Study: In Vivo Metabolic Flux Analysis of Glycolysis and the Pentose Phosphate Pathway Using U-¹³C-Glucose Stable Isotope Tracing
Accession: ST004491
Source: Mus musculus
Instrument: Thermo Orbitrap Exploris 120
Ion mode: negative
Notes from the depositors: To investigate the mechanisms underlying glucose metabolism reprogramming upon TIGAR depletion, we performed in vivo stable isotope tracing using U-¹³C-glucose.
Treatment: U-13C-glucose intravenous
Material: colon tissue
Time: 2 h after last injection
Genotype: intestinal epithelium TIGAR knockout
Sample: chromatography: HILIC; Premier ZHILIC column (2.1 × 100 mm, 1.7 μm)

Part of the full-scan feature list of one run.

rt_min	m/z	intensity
6.15	811.4168	2.2e5
6.15	96.9696	2.0e6
6.15	410.9139	1.8e6
6.15	280.4504	1.6e6
6.15	781.4557	1.1e6
6.15	544.9328	8.1e5
6.15	799.9312	8.0e5
6.15	1012.9836	7.6e5
6.15	201.0710	7.2e5
6.15	809.9164	5.0e5
6.15	547.9448	4.8e5
6.15	426.8537	4.4e5
6.15	126.4981	4.0e5
6.15	524.9614	3.9e5
6.15	408.0115	3.6e5
6.15	158.9234	3.1e5
6.15	792.4417	3.1e5
6.15	466.0020	3.0e5
6.15	583.9657	2.8e5
6.15	430.0352	2.5e5
6.15	291.0835	2.3e5
6.16	202.0788	1.9e6
6.16	545.4319	1.5e6
6.16	265.1479	1.4e6
6.16	165.0405	1.2e6
6.16	203.0866	1.2e6
6.16	533.9481	1.1e6
6.16	134.0176	1.1e6
6.16	87.0087	7.8e5
6.16	71.0138	6.6e5
6.16	147.0299	4.7e5
6.16	711.0228	4.3e5
6.16	293.1795	4.1e5
6.16	991.4901	2.5e5
6.16	405.2680	2.3e5
6.16	789.4451	2.3e5
6.16	325.1844	2.2e5
6.16	798.9304	1.4e6
6.16	112.0121	6.4e5
6.16	798.4311	6.2e5
